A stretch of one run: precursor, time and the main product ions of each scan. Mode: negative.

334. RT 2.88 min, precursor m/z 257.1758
83.049	999
81.034	229
257.176	142
127.039	57
145.050	35
127.112	18

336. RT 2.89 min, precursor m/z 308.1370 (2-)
308.139	999
96.959	269
79.956	65
95.951	35
293.117	10

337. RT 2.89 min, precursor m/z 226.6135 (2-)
226.614	999
96.959	273
356.269	43
79.956	21
98.955	20
312.136	8
97.958	7
300.323	6
311.132	6
355.266	5

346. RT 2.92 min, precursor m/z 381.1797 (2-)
209.119	999
98.000	931
59.013	660
210.121	562
101.023	499
161.045	488
71.013	375
179.056	325
89.023	324
113.023	318
96.959	247
73.028	210
216.096	208
215.594	180
211.123	163
221.066	146
162.047	139
97.028	138
119.033	127
215.092	123
99.003	117
143.034	110
300.377	95
100.004	93
163.049	62
553.239	59
222.070	54
133.291	54
85.028	51
84.720	50
155.467	49
77.514	48
390.186	46
165.128	46
389.180	45
223.070	44

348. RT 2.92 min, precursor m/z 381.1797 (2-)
209.118	999
98.000	922
210.121	585
59.013	574
161.045	420
101.024	410
179.056	381
71.013	369
89.023	336
113.024	255
216.095	237
96.959	225
211.124	191
221.067	190
73.028	182
119.034	175
215.594	157
99.003	151
97.028	142
180.058	137
215.092	127
300.376	122
162.048	118
143.034	117
85.028	103
83.013	92
165.129	71
553.248	67
390.184	51
155.225	45
79.956	44
163.049	43
219.988	42
391.184	41
102.026	40
81.033	38

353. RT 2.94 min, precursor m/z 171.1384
171.139	999

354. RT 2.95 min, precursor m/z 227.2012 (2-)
227.202	999
96.959	435
98.955	209
183.139	46
79.956	43
98.963	35
81.952	11

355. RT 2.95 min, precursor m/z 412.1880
412.187	999
96.959	549
79.956	81
97.958	19
262.114	10
80.964	9
106.980	7

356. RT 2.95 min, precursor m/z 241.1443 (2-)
98.000	999
209.118	667
165.128	157
141.128	93
79.956	52
59.013	51
241.145	49
99.007	47
96.959	14
79.865	11
107.884	10

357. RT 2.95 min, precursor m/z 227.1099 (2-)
96.959	999
98.955	561
357.275	135
355.266	121
183.139	115
98.963	91
79.956	66
313.148	63
81.952	29

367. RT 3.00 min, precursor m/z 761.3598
551.236	999
221.067	393
59.013	384
101.023	310
89.023	290
161.045	258
71.013	255
179.056	201
73.028	155
761.361	136
119.034	121
113.024	119
143.034	88
97.029	84
341.109	54
98.000	46
83.013	42
85.028	42
209.119	39
87.008	31
131.034	28
389.184	25
95.013	24
227.129	23
149.045	22
263.077	20
115.039	19
491.215	19
125.023	17
55.018	14
69.033	13
281.087	11
99.008	11
81.033	11
57.033	10

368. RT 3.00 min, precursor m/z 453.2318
453.233	999
96.959	747
79.956	45

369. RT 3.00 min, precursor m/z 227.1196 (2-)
227.117	999
96.959	203
98.955	87
183.139	35
357.277	21
355.265	16
98.963	16
79.956	16
313.151	12
211.134	7
299.132	6
300.374	6

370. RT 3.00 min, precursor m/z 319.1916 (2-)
319.192	999
150.068	240
163.076	126
275.202	74
149.060	24
96.959	11
304.168	9
135.080	8
79.956	8
155.107	7
247.170	7

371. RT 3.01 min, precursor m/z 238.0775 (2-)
238.078	999
96.959	504
379.196	55
79.956	22

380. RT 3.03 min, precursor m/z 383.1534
383.154	999
96.959	483
79.956	79
80.964	44

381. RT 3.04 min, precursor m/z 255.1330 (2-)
255.134	999
96.959	269
98.000	111
209.118	83
205.089	68
79.956	27
165.128	21
95.951	16
210.121	12
74.023	11
225.103	5

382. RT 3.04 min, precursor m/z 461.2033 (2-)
209.118	999
98.000	526
161.045	304
59.013	180
101.023	174
71.013	150
383.121	144
179.056	140
113.023	132
296.120	127
713.286	121
73.028	104
221.067	95
97.029	88
89.023	83
551.235	81
143.034	65
165.128	60
341.109	54
119.034	54
85.028	47
83.013	31
275.115	29
210.121	28
300.318	16
96.959	14
281.089	14
115.039	13
99.008	13
425.133	13
215.093	12
69.033	12
389.181	11
263.078	10
95.013	10
653.256	10

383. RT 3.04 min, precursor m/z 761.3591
551.236	999
221.067	385
59.013	346
101.023	307
161.045	268
89.023	262
71.013	252
179.056	210
761.361	147
73.028	139
113.023	127
119.034	124
143.034	80
97.028	66
341.110	55
83.013	43
98.000	42
209.118	41
85.029	39
131.034	30
87.008	29
263.077	27
115.039	25
389.182	21
125.024	18
227.128	18
491.219	18
149.044	17
95.012	15
69.033	15
55.017	13
300.323	13
72.992	12
329.162	11

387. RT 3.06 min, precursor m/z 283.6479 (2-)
114.055	999
283.648	631
199.124	139
243.114	113
215.119	105
118.065	83
226.145	82
208.134	65
225.103	61
98.000	54
209.118	53
116.050	50
261.653	35
280.123	34
358.179	31
91.054	22
425.244	19
306.171	16
161.095	16
409.253	14
435.228	13
222.125	12
115.059	12
391.237	12
300.326	11
96.959	11
252.161	11
244.097	10

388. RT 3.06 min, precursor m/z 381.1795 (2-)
209.118	999
98.000	816
210.122	568
59.013	524
161.045	443
101.023	405
179.055	373
71.013	355
89.023	331
96.959	245
113.024	227
216.096	205
73.029	187
211.124	187
221.066	162
99.003	159
119.034	149
215.594	145
97.029	143
162.048	130
215.092	106
181.059	84
165.127	83
85.028	80
180.059	80
143.034	76
552.235	69
163.049	48
60.016	45
114.026	42
390.182	42
553.240	39
391.186	39
222.069	38
107.881	37
102.026	36

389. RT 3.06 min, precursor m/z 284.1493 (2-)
114.055	999
284.151	973
115.059	180
199.124	134
243.114	80
118.065	78
215.119	75
244.118	73
200.127	71
226.145	67
98.000	62
96.959	56
208.134	48
216.122	48
225.103	44
116.050	43
79.956	38
262.155	36
227.148	35
226.107	34
281.126	28
209.118	26
280.121	25
209.138	24
91.054	15
119.068	14
359.182	13
117.052	13
410.255	13
310.200	11
436.236	11
97.016	10

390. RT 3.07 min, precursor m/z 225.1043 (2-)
225.104	999
96.959	343
99.008	46
181.123	44
79.956	40
113.096	26
135.117	8
95.951	6
57.033	6
69.033	5
83.567	5

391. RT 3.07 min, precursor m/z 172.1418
172.142	999
154.951	8
77.946	7
132.846	7

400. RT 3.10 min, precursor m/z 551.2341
551.233	999
59.013	539
161.045	488
221.067	459
101.023	429
71.013	386
89.023	376
179.056	338
73.028	218
113.023	180
119.034	157
97.028	130
389.183	122
341.108	117
143.034	93
85.028	80
97.999	68
281.087	58
96.959	55
83.013	55
491.207	47
87.008	31
209.117	30
131.034	29
77.946	18
95.012	18
263.077	18
76.976	17
55.018	17
58.938	15
83.982	15
230.196	15
81.033	15
84.011	14
285.274	14
87.934	14

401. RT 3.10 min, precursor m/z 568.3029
568.304	999
114.055	607
243.114	330
358.178	278
199.124	157
314.188	106
225.104	97
226.145	71
116.050	65
208.134	54
209.118	40
98.000	31
113.071	29
409.248	27
211.108	27
280.122	25
453.241	19
118.065	18
435.230	17
91.054	15
309.198	14
79.956	7
395.187	7
298.133	7
391.241	6
96.008	6

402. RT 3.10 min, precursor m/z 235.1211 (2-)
235.121	999
261.125	422
114.055	404
147.044	231
209.118	189
98.000	147
96.959	145
220.147	141
226.112	96
268.209	96
113.071	90
116.050	81
328.191	79
411.216	71
118.065	51
79.956	46
59.012	43
252.161	26
91.054	24
98.955	22
77.944	21
205.122	21
107.881	19
261.094	18
80.964	18
312.193	17
83.800	16
76.666	15
76.594	15
91.972	14
87.743	14
155.315	14
183.492	14
96.225	14
165.128	13
133.158	13

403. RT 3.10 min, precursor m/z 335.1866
177.092	999
157.086	752
162.068	527
335.186	343
273.187	148
317.176	145
163.076	67
258.162	37
139.075	33
176.083	29
150.067	24
164.084	22
155.006	21
97.065	13
99.044	13

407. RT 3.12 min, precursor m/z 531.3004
531.301	999
96.959	461
79.956	70
95.951	13
83.997	5

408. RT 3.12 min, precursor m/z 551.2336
551.233	999
161.045	519
59.013	477
221.067	398
89.023	362
101.023	357
71.013	336
179.056	309
73.028	210
119.034	188
113.024	148
389.184	118
97.029	114
341.108	112
143.035	109
96.959	82
83.013	71
85.028	63
98.000	48
300.374	45
131.034	29
149.045	28
220.193	27
281.088	26
491.211	25
263.076	23
107.877	22
80.081	21
79.957	21
209.117	20
58.936	20
81.033	19
91.908	19
80.034	18
540.915	17
77.942	17

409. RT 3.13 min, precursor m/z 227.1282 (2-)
96.959	999
183.139	736
98.955	311
357.278	94
93.034	92
79.956	92
313.151	73
121.028	65
98.963	58
355.261	51
211.134	50
86.060	49
299.130	43
114.055	38
95.951	31

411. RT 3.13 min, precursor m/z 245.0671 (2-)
96.959	999
393.175	260
245.067	193
79.956	34
394.178	20

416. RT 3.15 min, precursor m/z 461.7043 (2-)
209.118	999
98.000	691
161.045	374
210.122	370
59.013	218
101.023	218
71.013	173
73.028	146
179.056	142
113.024	132
221.067	125
383.121	108
714.292	104
296.622	93
89.024	85
97.029	79
143.034	72
165.128	66
341.110	66
85.029	64
552.235	62
296.118	59
384.121	59
713.284	59
162.048	56
99.003	55
119.034	49
83.012	44
551.235	23
222.070	22
275.113	19
263.077	19
84.021	16
80.246	16
102.027	16
83.997	14

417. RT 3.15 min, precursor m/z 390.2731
390.274	999

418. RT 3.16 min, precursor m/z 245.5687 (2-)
96.959	999
394.178	266
165.979	246
245.569	195
79.956	42
98.955	33
97.958	28
134.006	26
393.175	23
395.179	20

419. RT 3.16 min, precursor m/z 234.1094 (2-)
234.110	999
96.959	329
59.013	63
79.956	53
98.955	45
98.963	7
77.941	5

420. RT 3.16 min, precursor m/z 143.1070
143.107	999
132.825	15
58.938	15
58.029	14
107.883	13
77.945	12
73.990	10
73.995	10
73.954	10
92.046	10
73.911	9

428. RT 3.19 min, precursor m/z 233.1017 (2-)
96.959	999
233.101	753
79.956	55
120.080	19

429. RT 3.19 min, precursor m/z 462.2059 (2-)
209.118	999
98.000	635
210.122	520
161.045	399
59.013	263
101.023	237
71.013	177
73.029	158
179.056	147
211.124	146
113.023	140
89.024	121
97.028	104
221.067	97
383.118	94
162.048	90
99.003	87
715.290	84
143.034	82
384.122	81
296.620	71
119.034	70
297.120	66
165.127	65
85.028	61
553.237	55
552.234	53
102.026	33
79.956	33
341.110	30
385.124	29
114.027	29
222.070	29
133.120	27
180.058	27
83.013	27

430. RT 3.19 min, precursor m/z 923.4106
713.289	999
161.045	535
383.120	445
59.013	443
179.056	397
221.067	391
101.023	390
71.013	328
73.028	232
89.023	229
143.034	132
97.029	128
113.024	117
119.034	106
923.418	85
85.028	77
263.079	63
83.013	51
131.033	37
87.007	37
125.023	33
97.999	32
95.012	32
341.107	31
115.039	29
69.033	23
281.088	20
99.007	12
55.018	12
149.045	11
503.160	11

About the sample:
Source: Homo sapiens
Mass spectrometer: Thermo Q Exactive HF hybrid Orbitrap
This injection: time: infancy; material: feces; clinical group: peanut allergic; chromatography: HILIC; SeQuant ZIC-pHILIC (150 x 2.1 mm,5um); allergic infant: Allergic infant
Project: Stool global metabolite levels in peanut allergy (Part 2)
